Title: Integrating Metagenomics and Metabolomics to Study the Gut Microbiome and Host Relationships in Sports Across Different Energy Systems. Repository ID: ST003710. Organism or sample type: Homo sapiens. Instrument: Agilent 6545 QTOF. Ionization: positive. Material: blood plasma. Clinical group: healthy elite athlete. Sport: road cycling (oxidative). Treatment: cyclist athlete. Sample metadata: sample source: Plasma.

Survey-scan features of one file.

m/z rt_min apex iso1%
386.382 13.54 2.2e3 -
485.382 13.54 1.9e3 -
131.086 13.54 1.7e3 -
689.560 13.54 1.6e3 -
98.972 13.54 1.4e3 -
886.489 13.54 1.3e3 -
848.548 13.54 1.2e3 -
730.539 13.54 1.2e3 -
223.170 13.55 5.2e3 -
228.232 13.55 3.2e3 -
282.279 13.55 3.2e3 -
521.326 13.55 1.9e3 -
93.956 13.55 1.6e3 -
485.357 13.55 1.5e3 -
812.560 13.55 1.2e3 -
644.495 13.57 4.4e3 39
450.320 13.57 2.7e3 -
890.497 13.57 1.4e3 -
488.311 13.59 2.3e3 -
648.469 13.59 2.0e3 -
55.055 13.59 1.6e3 -
600.469 13.60 4.3e3 57
199.169 13.60 4.3e3 -
163.075 13.60 2.0e3 -
105.033 13.60 2.0e3 -
747.573 13.60 1.2e3 -
135.080 13.60 1.2e3 -
552.402 13.62 4.3e3 35
344.316 13.62 3.2e3 -
604.441 13.62 1.8e3 56
787.721 13.62 1.3e3 -
579.221 13.64 2.0e3 -
733.608 13.64 1.6e3 -
497.344 13.64 1.2e3 -
904.528 13.64 1.2e3 -
584.438 13.64 1.2e3 -
556.443 13.65 6.7e3 26
574.265 13.65 3.0e3 42
531.366 13.65 2.4e3 -
799.542 13.65 1.7e3 -
771.641 13.65 1.6e3 -
559.405 13.65 1.5e3 -
114.092 13.65 1.2e3 -
580.416 13.67 1.9e3 59
889.528 13.67 1.7e3 -
431.392 13.67 1.5e3 -
1076.306 13.67 1.2e3 -
821.594 13.67 1.2e3 -
512.414 13.69 6.6e3 24
532.374 13.69 4.8e3 -
413.306 13.69 2.4e3 -
530.359 13.69 2.1e3 -
560.414 13.69 1.8e3 -
907.494 13.69 1.5e3 -
62.929 13.69 1.4e3 -
732.597 13.70 4.0e3 -
561.414 13.70 3.7e3 -
352.340 13.70 1.8e3 -
815.634 13.70 1.5e3 -
798.631 13.70 1.3e3 -
752.560 13.70 1.2e3 -
468.390 13.72 6.3e3 35
185.081 13.72 3.6e3 -
399.327 13.72 3.1e3 -
129.018 13.72 3.0e3 -
558.403 13.72 2.9e3 61
139.003 13.72 2.8e3 -
451.365 13.72 1.9e3 -
111.008 13.72 1.6e3 -
481.351 13.74 8.3e3 -
538.388 13.75 7.4e3 31
325.180 13.75 6.8e3 -
479.371 13.75 6.7e3 39
376.319 13.75 6.6e3 -
424.364 13.75 5.5e3 25
319.300 13.75 3.9e3 -
407.336 13.75 3.6e3 -
339.272 13.75 2.6e3 -
59.931 13.75 1.5e3 -
223.169 13.75 1.5e3 -
502.329 13.75 1.3e3 -
477.394 13.75 1.2e3 -
319.285 13.77 5.7e3 -
536.392 13.77 4.4e3 45
568.459 13.77 2.7e3 -
195.122 13.77 2.2e3 -
344.263 13.77 1.9e3 -
524.453 13.77 1.6e3 -
151.097 13.77 1.6e3 -
835.663 13.77 1.4e3 -
222.113 13.77 1.4e3 -
75.954 13.77 1.2e3 -
363.312 13.78 6.8e3 -
386.234 13.78 5.8e3 -
107.049 13.78 4.3e3 -
391.188 13.78 2.5e3 -
297.241 13.78 2.2e3 -
406.330 13.78 2.1e3 -
692.494 13.78 1.8e3 -
205.123 13.78 1.5e3 -
